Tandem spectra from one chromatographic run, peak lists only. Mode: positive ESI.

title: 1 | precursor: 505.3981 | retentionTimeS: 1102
No.	Product m/z	Abundance
1	95.0873	12
2	109.1019	8
3	123.1162	7
4	149.1307	8
5	159.1180	7
6	173.1324	12
7	175.1470	21
8	177.1695	9
9	187.1437	7
10	189.1620	32
11	191.1794	15
12	203.1806	24
13	205.1931	9
14	269.2236	8
15	311.2642	7
16	393.3475	96
17	394.3491	23
18	489.4135	100
19	490.4162	25
20	491.4179	11
21	503.3883	17
22	505.4050	39

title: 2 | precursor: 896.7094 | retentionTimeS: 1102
No.	Product m/z	Abundance
1	280.2621	2
2	716.6541	8
3	717.6542	3
4	718.6641	4
5	734.6647	100
6	735.6672	53
7	736.6768	32
8	737.6815	8
9	896.7188	8

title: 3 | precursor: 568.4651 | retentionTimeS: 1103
No.	Product m/z	Abundance
1	93.0712	2
2	95.0868	5
3	97.1019	3
4	109.1009	5
5	111.1170	3
6	123.1179	3
7	137.0597	8
8	137.1314	3
9	151.1463	3
10	177.1625	10
11	189.1627	5
12	191.1767	5
13	203.1766	7
14	205.1918	2
15	315.3028	16
16	327.3004	5
17	395.3587	2
18	397.3802	100
19	398.3856	30
20	399.3857	3
21	411.3597	3
22	413.3739	3

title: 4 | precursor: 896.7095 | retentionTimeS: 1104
No.	Product m/z	Abundance
1	280.2646	3
2	716.6528	9
3	717.6548	3
4	718.6655	3
5	734.6650	100
6	735.6682	53
7	736.6773	28
8	737.6790	6
9	896.7164	9

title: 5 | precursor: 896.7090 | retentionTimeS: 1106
No.	Product m/z	Abundance
1	280.2620	2
2	716.6531	8
3	717.6563	4
4	718.6719	3
5	734.6648	100
6	735.6682	47
7	736.6752	32
8	737.6767	8
9	896.7063	7

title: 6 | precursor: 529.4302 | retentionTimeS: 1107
No.	Product m/z	Abundance
1	95.0878	6
2	109.1007	9
3	121.0613	6
4	123.1161	5
5	135.1162	4
6	149.1331	12
7	163.1481	6
8	177.1636	11
9	189.1620	6
10	191.1790	24
11	192.1792	6
12	203.1787	6
13	205.1942	14
14	217.1931	7
15	219.2106	15
16	231.2101	5
17	285.2570	5
18	327.3014	6
19	409.3810	100
20	410.3862	33
21	411.3892	6
22	469.4103	8

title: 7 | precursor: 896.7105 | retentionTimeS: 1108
No.	Product m/z	Abundance
1	280.2632	3
2	716.6533	6
3	717.6561	3
4	734.6630	100
5	735.6688	51
6	736.6743	19
7	737.6777	4
8	896.7194	9

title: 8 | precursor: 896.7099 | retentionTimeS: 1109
No.	Product m/z	Abundance
1	280.2612	3
2	716.6551	8
3	717.6587	3
4	734.6646	100
5	735.6685	53
6	736.6683	15
7	737.6699	2
8	896.7131	8

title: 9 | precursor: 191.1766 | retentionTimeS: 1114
No.	Product m/z	Abundance
1	77.0400	2
2	92.1230	3
3	95.0951	6
4	107.0831	12
5	108.0904	3
6	109.0389	2
7	109.0680	2
8	109.1005	13
9	110.1022	3
10	121.0993	2
11	123.0915	3
12	123.1193	4
13	135.1158	18
14	147.9917	3
15	149.1111	2
16	149.1305	3
17	149.1499	2
18	150.1396	3
19	163.1205	2
20	174.0738	2
21	175.1133	3
22	191.1783	100

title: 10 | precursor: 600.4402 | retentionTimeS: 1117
No.	Product m/z	Abundance
1	109.1001	3
2	177.1661	2
3	191.1763	3
4	192.1841	4
5	205.0823	100
6	206.0845	10
7	207.0969	13
8	396.3676	4
9	397.3735	6
10	398.3811	3
11	600.4456	71

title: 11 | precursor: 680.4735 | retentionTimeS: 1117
No.	Product m/z	Abundance
1	551.3265	8
2	552.3306	3
3	607.3905	29
4	608.3937	12
5	609.4006	2
6	662.6053	4
7	663.4540	100
8	664.4562	54
9	665.4598	12

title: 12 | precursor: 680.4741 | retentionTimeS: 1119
No.	Product m/z	Abundance
1	551.3284	6
2	552.3317	2
3	607.3919	21
4	608.3949	9
5	609.3975	2
6	663.4567	100
7	664.4590	42
8	665.4610	8

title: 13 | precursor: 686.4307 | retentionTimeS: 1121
No.	Product m/z	Abundance
1	119.0842	1
2	132.1040	2
3	133.0949	1
4	189.1642	2
5	610.4066	2
6	611.4056	2
7	666.4673	8
8	667.4615	7
9	668.4799	1
10	686.4389	100

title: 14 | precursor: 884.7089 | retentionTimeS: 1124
No.	Product m/z	Abundance
1	262.2503	3
2	263.2438	2
3	280.2612	4
4	494.5681	5
5	686.6451	2
6	704.6565	11
7	705.6600	6
8	722.6654	100
9	723.6694	51
10	724.6708	11
11	884.7148	6

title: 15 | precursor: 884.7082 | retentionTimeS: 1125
No.	Product m/z	Abundance
1	280.2644	3
2	494.5627	2
3	704.6552	10
4	705.6611	4
5	722.6671	100
6	723.6696	52
7	724.6726	11
8	884.7174	8

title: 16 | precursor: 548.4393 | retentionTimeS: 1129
No.	Product m/z	Abundance
1	81.0706	4
2	95.0882	10
3	109.1012	14
4	121.0999	5
5	123.1187	5
6	135.1164	8
7	149.1315	10
8	163.1458	6
9	177.1630	15
10	183.1388	24
11	189.1624	6
12	191.1788	82
13	192.1817	11
14	203.1785	16
15	205.1929	10
16	211.1697	15
17	215.1793	4
18	217.1921	7
19	313.2890	14
20	314.2949	4
21	395.3666	100
22	396.3687	35

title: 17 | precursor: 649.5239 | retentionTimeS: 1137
No.	Product m/z	Abundance
1	109.1009	22
2	121.1038	11
3	123.1194	12
4	147.0802	8
5	149.1320	25
6	163.1492	10
7	165.0910	18
8	175.1507	7
9	177.1636	26
10	189.1641	12
11	191.1783	38
12	203.1795	9
13	205.1936	14
14	217.1941	10
15	219.2093	13
16	285.2652	15
17	327.3033	11
18	339.3025	12
19	395.3667	7
20	409.3820	100
21	410.3843	16
22	649.5266	9

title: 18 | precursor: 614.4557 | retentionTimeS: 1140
No.	Product m/z	Abundance
1	205.0831	98
2	206.0867	11
3	207.0911	2
4	411.3927	3
5	412.3932	3
6	614.4637	100

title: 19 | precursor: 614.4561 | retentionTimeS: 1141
No.	Product m/z	Abundance
1	205.0832	100
2	206.0868	13
3	207.0916	2
4	411.3867	3
5	412.3958	2
6	413.4035	2
7	614.4635	90

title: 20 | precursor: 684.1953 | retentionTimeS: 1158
No.	Product m/z	Abundance
1	73.0490	4
2	91.0589	5
3	149.0478	4
4	167.0555	10
5	221.0853	11
6	225.0425	12
7	239.0945	33
8	240.0960	7
9	295.1021	11
10	299.0612	15
11	300.0599	4
12	313.1137	4
13	341.0153	4
14	355.0695	50
15	356.0720	14
16	357.0666	7
17	359.0294	25
18	360.0270	9
19	429.0892	100
20	430.0888	41
21	431.0878	20
22	684.2045	49

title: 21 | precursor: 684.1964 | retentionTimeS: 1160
No.	Product m/z	Abundance
1	73.0490	4
2	91.0591	6
3	149.0447	4
4	167.0543	10
5	221.0814	9
6	223.0631	4
7	225.0416	15
8	239.0928	32
9	240.0948	9
10	295.1033	8
11	299.0599	14
12	300.0598	4
13	355.0683	51
14	356.0692	15
15	357.0666	8
16	359.0278	25
17	360.0277	8
18	429.0887	100
19	430.0898	35
20	431.0872	21
21	432.0832	4
22	684.2033	48

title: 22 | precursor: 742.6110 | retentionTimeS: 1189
No.	Product m/z	Abundance
1	113.1341	3
2	151.0749	2
3	169.0490	9
4	195.0653	4
5	197.0795	6
6	223.0597	4
7	241.0699	100
8	242.0742	9
9	257.0665	3
10	259.0804	40
11	260.0839	4
12	353.1927	2
13	371.2056	27
14	372.2076	6
15	483.3314	23
16	484.3351	7
17	595.4589	5
18	596.4529	2

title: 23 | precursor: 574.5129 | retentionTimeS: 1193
No.	Product m/z	Abundance
1	93.0717	2
2	103.0567	2
3	109.1032	3
4	121.0649	100
5	122.0695	13
6	191.1784	2
7	203.1795	2
8	327.3012	2
9	409.3840	20
10	410.3859	5

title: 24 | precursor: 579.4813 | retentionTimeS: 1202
No.	Product m/z	Abundance
1	95.0870	14
2	109.1002	17
3	135.1139	10
4	147.1163	6
5	149.1283	11
6	163.1462	12
7	175.1500	6
8	177.1622	25
9	189.1579	9
10	191.1767	37
11	203.1771	21
12	205.1922	28
13	217.1911	17
14	219.2044	12
15	231.2049	8
16	285.2532	10
17	325.2833	13
18	327.3006	26
19	328.3011	7
20	339.3008	13
21	409.3788	100
22	410.3806	25

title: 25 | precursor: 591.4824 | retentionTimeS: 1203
No.	Product m/z	Abundance
1	93.0695	10
2	95.0853	12
3	109.1002	17
4	121.1004	8
5	135.1147	12
6	139.0732	23
7	149.1306	18
8	161.0929	14
9	163.1463	10
10	177.1609	24
11	179.1046	13
12	189.1639	14
13	191.1769	73
14	203.1789	16
15	205.1918	18
16	313.2867	14
17	315.3006	15
18	327.2993	8
19	395.3622	100
20	396.3689	14
21	397.3770	61
22	398.3831	7

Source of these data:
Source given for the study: eudicotyledons
Acquired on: Maxis II q-TOF
Preparation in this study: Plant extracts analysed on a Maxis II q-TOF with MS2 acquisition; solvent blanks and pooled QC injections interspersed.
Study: Various plant parts
